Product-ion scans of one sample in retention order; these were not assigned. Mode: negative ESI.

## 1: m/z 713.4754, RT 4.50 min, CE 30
mz_values = [448.251, 549.294, 713.475]
intensity_values = [5, 48, 100]

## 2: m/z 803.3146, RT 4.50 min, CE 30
mz_values = [315.181, 357.190, 771.289, 803.318]
intensity_values = [19, 17, 100, 22]

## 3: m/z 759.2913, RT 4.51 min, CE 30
mz_values = [560.207, 561.213, 607.258, 639.278, 683.273, 715.298]
intensity_values = [34, 67, 26, 31, 100, 51]

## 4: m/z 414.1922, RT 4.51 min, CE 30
mz_values = [147.044, 164.073, 186.150, 334.202]
intensity_values = [27, 100, 7, 67]

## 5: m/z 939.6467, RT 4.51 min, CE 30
mz_values = [939.642]
intensity_values = [100]

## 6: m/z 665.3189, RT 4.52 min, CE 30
mz_values = [161.025, 173.046, 179.036, 179.203, 329.234, 503.287, 621.134, 621.294]
intensity_values = [41, 55, 17, 6, 42, 65, 5, 100]

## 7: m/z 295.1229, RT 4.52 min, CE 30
mz_values = [215.166]
intensity_values = [100]

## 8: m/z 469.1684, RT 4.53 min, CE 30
mz_values = [113.025, 127.000, 161.046]
intensity_values = [45, 55, 100]

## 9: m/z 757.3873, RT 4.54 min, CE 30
mz_values = [315.134, 593.322, 757.387]
intensity_values = [13, 15, 100]

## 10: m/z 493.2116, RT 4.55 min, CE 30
mz_values = [161.025, 180.068, 242.103, 323.080, 493.206, 493.218]
intensity_values = [100, 29, 11, 16, 21, 16]

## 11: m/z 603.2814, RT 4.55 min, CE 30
mz_values = [161.025, 179.036, 225.074, 603.285]
intensity_values = [70, 12, 7, 100]

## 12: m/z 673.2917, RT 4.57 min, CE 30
mz_values = [293.132, 503.170, 518.194, 565.250]
intensity_values = [20, 42, 93, 100]

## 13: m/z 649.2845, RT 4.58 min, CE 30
mz_values = [161.025, 605.287]
intensity_values = [59, 100]

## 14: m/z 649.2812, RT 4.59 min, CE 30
mz_values = [161.024, 162.030, 605.290]
intensity_values = [41, 16, 100]

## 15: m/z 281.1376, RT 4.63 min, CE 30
mz_values = [183.140, 195.138, 213.150]
intensity_values = [100, 46, 35]

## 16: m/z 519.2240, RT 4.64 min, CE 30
mz_values = [161.024, 519.225]
intensity_values = [100, 51]

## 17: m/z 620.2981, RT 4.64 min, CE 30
mz_values = [206.078, 245.094, 620.299]
intensity_values = [26, 24, 100]

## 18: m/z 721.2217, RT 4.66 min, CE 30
mz_values = [112.681, 565.244, 609.235, 721.222]
intensity_values = [7, 34, 50, 100]

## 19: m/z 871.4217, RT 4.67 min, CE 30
mz_values = [697.359, 697.376, 708.414, 871.421]
intensity_values = [23, 19, 4, 100]

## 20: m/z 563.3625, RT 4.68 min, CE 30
mz_values = [133.029, 135.045, 161.024, 161.102, 161.109, 179.035, 477.215, 519.225]
intensity_values = [4, 6, 100, 3, 2, 9, 6, 60]

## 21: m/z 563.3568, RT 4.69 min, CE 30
mz_values = [133.029, 135.045, 161.024, 161.098, 161.112, 179.035, 477.213, 519.225]
intensity_values = [6, 5, 100, 3, 3, 11, 5, 59]

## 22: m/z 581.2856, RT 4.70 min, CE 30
mz_values = [164.072, 206.081, 581.291]
intensity_values = [89, 100, 84]

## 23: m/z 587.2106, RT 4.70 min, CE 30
mz_values = [161.024, 179.033, 202.020, 519.223]
intensity_values = [58, 12, 9, 100]

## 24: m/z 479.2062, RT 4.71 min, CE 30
mz_values = [133.030, 161.025, 267.197, 293.176]
intensity_values = [10, 20, 100, 55]

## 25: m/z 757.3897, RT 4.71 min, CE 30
mz_values = [101.024, 113.023, 551.310, 739.376, 757.388]
intensity_values = [3, 4, 5, 9, 100]

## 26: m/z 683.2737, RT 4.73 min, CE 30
mz_values = [105.851, 285.125, 519.233, 547.237, 565.247, 591.230, 607.258, 651.246]
intensity_values = [15, 56, 45, 59, 61, 62, 88, 100]

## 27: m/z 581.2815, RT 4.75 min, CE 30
mz_values = [164.071, 206.082, 581.290]
intensity_values = [38, 36, 100]

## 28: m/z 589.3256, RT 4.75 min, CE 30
mz_values = [369.230, 483.301, 501.311]
intensity_values = [64, 78, 100]

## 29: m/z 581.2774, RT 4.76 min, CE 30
mz_values = [164.072, 206.080, 563.278]
intensity_values = [100, 51, 44]

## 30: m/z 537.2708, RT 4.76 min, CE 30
mz_values = [164.074, 173.045, 201.014, 328.189, 330.171, 357.061, 375.070, 537.264]
intensity_values = [33, 15, 21, 20, 34, 12, 100, 32]

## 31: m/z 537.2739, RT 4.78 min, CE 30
mz_values = [164.071, 179.034, 201.015, 330.173, 375.069]
intensity_values = [14, 21, 17, 12, 100]

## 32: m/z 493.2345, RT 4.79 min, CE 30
mz_values = [147.045, 164.070, 240.174, 284.166, 493.235]
intensity_values = [49, 100, 40, 63, 96]

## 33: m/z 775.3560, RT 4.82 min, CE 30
mz_values = [593.320, 739.379, 775.357]
intensity_values = [100, 66, 64]

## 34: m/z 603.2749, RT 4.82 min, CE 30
mz_values = [135.045, 161.024, 164.072, 206.082, 374.198, 603.274]
intensity_values = [9, 63, 8, 40, 26, 100]

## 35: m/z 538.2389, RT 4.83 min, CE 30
mz_values = [164.070, 173.045, 433.283]
intensity_values = [59, 97, 100]

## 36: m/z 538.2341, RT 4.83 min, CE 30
mz_values = [164.073, 165.074, 173.046, 206.081, 329.194, 330.169, 331.169, 376.072, 384.192]
intensity_values = [33, 48, 100, 54, 77, 48, 49, 70, 46]

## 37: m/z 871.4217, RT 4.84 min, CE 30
mz_values = [173.047, 697.366, 871.419]
intensity_values = [5, 32, 100]

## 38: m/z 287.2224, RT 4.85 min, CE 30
mz_values = [287.223]
intensity_values = [100]

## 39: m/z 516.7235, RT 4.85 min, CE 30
mz_values = [161.024, 179.037, 390.258]
intensity_values = [100, 84, 86]

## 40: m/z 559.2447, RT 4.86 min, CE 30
mz_values = [161.023, 179.038, 206.083, 330.175, 348.715, 559.249]
intensity_values = [59, 21, 30, 100, 12, 88]

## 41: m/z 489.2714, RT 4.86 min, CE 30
mz_values = [161.024]
intensity_values = [100]

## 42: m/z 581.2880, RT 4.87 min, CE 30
mz_values = [147.045, 163.974, 164.072, 206.082, 354.212, 356.186, 372.219, 374.198, 563.277, 581.289]
intensity_values = [4, 3, 70, 53, 5, 12, 9, 32, 18, 100]

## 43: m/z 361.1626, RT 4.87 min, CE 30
mz_values = [220.147, 221.153, 236.105]
intensity_values = [48, 100, 92]

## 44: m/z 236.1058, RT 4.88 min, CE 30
mz_values = [148.053, 177.092, 192.114]
intensity_values = [100, 61, 70]

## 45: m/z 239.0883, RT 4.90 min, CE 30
mz_values = [139.039, 157.276]
intensity_values = [100, 41]

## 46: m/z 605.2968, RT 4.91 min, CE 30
mz_values = [161.023, 605.298]
intensity_values = [43, 100]

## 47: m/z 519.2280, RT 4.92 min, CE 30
mz_values = [161.024]
intensity_values = [100]

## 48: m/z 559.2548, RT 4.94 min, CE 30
mz_values = [161.025, 268.510, 330.167, 559.252]
intensity_values = [100, 36, 42, 74]

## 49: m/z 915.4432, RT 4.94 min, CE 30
mz_values = [848.962, 915.447]
intensity_values = [13, 100]

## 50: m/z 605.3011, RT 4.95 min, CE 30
mz_values = [161.023, 605.300]
intensity_values = [66, 100]

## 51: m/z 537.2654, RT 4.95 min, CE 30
mz_values = [134.038, 164.073, 201.019, 330.172, 335.079, 375.069, 537.261]
intensity_values = [8, 12, 12, 17, 10, 100, 23]

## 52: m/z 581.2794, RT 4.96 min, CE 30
mz_values = [164.072, 206.081]
intensity_values = [32, 100]

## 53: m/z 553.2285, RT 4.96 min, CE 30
mz_values = [127.002]
intensity_values = [100]

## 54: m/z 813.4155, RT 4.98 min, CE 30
mz_values = [813.416]
intensity_values = [100]

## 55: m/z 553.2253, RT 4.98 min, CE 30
mz_values = [113.024, 126.999, 322.039, 385.168]
intensity_values = [22, 100, 18, 19]

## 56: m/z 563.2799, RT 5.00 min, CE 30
mz_values = [161.024, 164.071, 179.034, 519.225, 563.281]
intensity_values = [100, 27, 18, 35, 96]

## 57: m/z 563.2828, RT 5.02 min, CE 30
mz_values = [161.024, 164.071, 179.035, 206.081, 563.283]
intensity_values = [87, 35, 16, 18, 100]

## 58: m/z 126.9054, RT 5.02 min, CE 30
mz_values = [126.904]
intensity_values = [100]

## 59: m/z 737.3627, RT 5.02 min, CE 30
mz_values = [275.198, 293.215, 397.136, 415.146]
intensity_values = [30, 86, 100, 36]

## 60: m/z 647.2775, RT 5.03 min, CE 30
mz_values = [161.024, 603.283]
intensity_values = [100, 98]

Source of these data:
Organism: Ipomoea batatas
MS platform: Shimadzu LCMS-9030
This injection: method: reversed-phase C18, negative mode, Shimadzu LCMS-9030 qTOF; material: leaves; strain: Blesbok; extract: 80% methanol; chromatography: Reversed phase; Shim pack Velox C18 (100 x 2.1 mm, 2.7 um); number: 4
Dataset: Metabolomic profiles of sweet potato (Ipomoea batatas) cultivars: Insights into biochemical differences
